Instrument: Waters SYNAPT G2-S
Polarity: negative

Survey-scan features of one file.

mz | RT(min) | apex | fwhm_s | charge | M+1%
168.990 | 12.63 | 9.8e1 | 9 | - | -
171.068 | 12.63 | 7.8e1 | 10 | - | -
843.544 | 12.65 | 1.6e2 | 11 | - | -
283.263 | 12.65 | 1.5e2 | 10 | - | -
222.840 | 12.65 | 1.3e2 | 23 | - | -
499.637 | 12.65 | 1.2e2 | 7 | - | -
355.163 | 12.65 | 1.1e2 | 10 | - | -
341.002 | 12.65 | 9.9e1 | 15 | - | -
134.035 | 12.65 | 7.4e1 | 8 | - | -
177.900 | 12.65 | 6.3e1 | 8 | - | -
778.508 | 12.67 | 2.0e2 | 14 | - | -
174.863 | 12.67 | 1.4e2 | 29 | - | -
753.549 | 12.67 | 1.2e2 | 9 | - | -
569.367 | 12.67 | 1.1e2 | 8 | - | -
342.870 | 12.69 | 2.4e2 | 16 | - | -
866.502 | 12.69 | 2.4e2 | 8 | - | -
411.347 | 12.69 | 2.3e2 | 13 | 1 | 42
102.934 | 12.69 | 1.4e2 | 12 | - | -
443.300 | 12.69 | 1.4e2 | 12 | - | -
411.238 | 12.69 | 1.3e2 | 8 | - | -
310.030 | 12.69 | 1.1e2 | 10 | - | -
411.093 | 12.69 | 9.5e1 | 7 | - | -
437.217 | 12.70 | 1.2e2 | 18 | - | -
777.558 | 12.70 | 1.1e2 | 9 | - | -
122.033 | 12.70 | 9.4e1 | 8 | - | -
710.564 | 12.70 | 7.6e1 | 9 | - | -
469.643 | 12.72 | 2.5e2 | 14 | - | -
290.858 | 12.72 | 2.2e2 | 7 | - | -
358.848 | 12.72 | 1.8e2 | 8 | - | -
192.928 | 12.72 | 1.5e2 | 31 | - | -
433.326 | 12.72 | 1.4e2 | 12 | - | -
294.830 | 12.72 | 1.4e2 | 11 | - | -
327.175 | 12.72 | 9.2e1 | 5 | - | -
167.033 | 12.74 | 1.9e2 | 10 | - | -
410.857 | 12.74 | 1.8e2 | 16 | - | -
182.951 | 12.74 | 1.7e2 | 18 | - | -
817.494 | 12.74 | 1.4e2 | 22 | - | -
146.938 | 12.74 | 1.3e2 | 14 | - | -
719.467 | 12.74 | 8.8e1 | 9 | - | -
777.505 | 12.74 | 8.7e1 | 9 | - | -
383.190 | 12.75 | 2.1e2 | 10 | - | -
292.984 | 12.75 | 1.6e2 | 22 | - | -
806.623 | 12.75 | 1.2e2 | 9 | - | -
328.904 | 12.75 | 1.2e2 | 13 | - | -
207.898 | 12.75 | 1.1e2 | 15 | - | -
747.559 | 12.77 | 2.6e2 | 17 | - | -
698.490 | 12.77 | 2.3e2 | 7 | - | -
511.363 | 12.77 | 2.3e2 | 4 | - | -
862.605 | 12.77 | 1.7e2 | 10 | - | -
433.186 | 12.77 | 1.4e2 | 30 | - | -
315.183 | 12.77 | 1.2e2 | 21 | - | -
682.530 | 12.77 | 1.2e2 | 23 | - | -
171.103 | 12.77 | 1.1e2 | 15 | - | -
697.490 | 12.79 | 2.6e2 | 8 | - | -
585.363 | 12.79 | 2.3e2 | 9 | - | -
242.178 | 12.79 | 1.4e2 | 14 | - | -
208.013 | 12.79 | 1.2e2 | 23 | - | -
336.227 | 12.79 | 9.9e1 | 5 | - | -
340.208 | 12.81 | 1.6e2 | 9 | - | -
435.204 | 12.81 | 1.6e2 | 9 | - | -
341.107 | 12.81 | 1.4e2 | 20 | - | -
144.923 | 12.81 | 1.4e2 | 17 | - | -
177.902 | 12.81 | 1.3e2 | 14 | - | -
310.032 | 12.81 | 1.3e2 | 20 | - | -
266.852 | 12.81 | 1.1e2 | 13 | - | -
256.845 | 12.82 | 2.4e2 | 19 | - | -
681.525 | 12.82 | 2.2e2 | 9 | - | -
558.334 | 12.82 | 1.9e2 | 9 | - | -
397.231 | 12.82 | 1.9e2 | 8 | - | -
843.537 | 12.82 | 1.4e2 | 7 | - | -
421.184 | 12.82 | 1.4e2 | 8 | - | -
306.920 | 12.82 | 1.3e2 | 15 | - | -
529.640 | 12.85 | 2.1e2 | 10 | - | -
196.867 | 12.85 | 1.6e2 | 6 | - | -
791.592 | 12.85 | 7.6e1 | 8 | - | -
213.014 | 12.85 | 7.5e1 | 6 | - | -
338.209 | 12.87 | 1.4e2 | 35 | - | -
834.573 | 12.87 | 1.1e2 | 11 | - | -
738.596 | 12.87 | 9.1e1 | 18 | - | -
154.014 | 12.87 | 8.6e1 | 9 | - | -
358.845 | 12.89 | 2.2e2 | 39 | - | -
290.061 | 12.89 | 1.7e2 | 20 | - | -
439.377 | 12.89 | 1.6e2 | 8 | - | -
190.927 | 12.89 | 1.5e2 | 44 | - | -
742.539 | 12.89 | 9.9e1 | 15 | - | -
409.260 | 12.89 | 9.4e1 | 8 | - | -
209.076 | 12.90 | 2.4e2 | 10 | - | -
432.193 | 12.90 | 2.2e2 | 21 | - | -
306.823 | 12.90 | 1.6e2 | 13 | - | -
159.972 | 12.90 | 1.6e2 | 64 | - | -
100.926 | 12.90 | 1.5e2 | 6 | - | -
138.910 | 12.90 | 1.5e2 | 31 | - | -
452.922 | 12.90 | 1.4e2 | 16 | - | -
831.656 | 12.92 | 1.5e2 | 16 | - | -
384.934 | 12.92 | 1.3e2 | 45 | - | -
299.254 | 12.92 | 1.3e2 | 8 | - | -
159.891 | 12.92 | 7.6e1 | 9 | - | -
118.927 | 12.94 | 2.1e2 | 20 | - | -
290.857 | 12.94 | 2.0e2 | 10 | - | -
300.808 | 12.94 | 1.5e2 | 38 | - | -
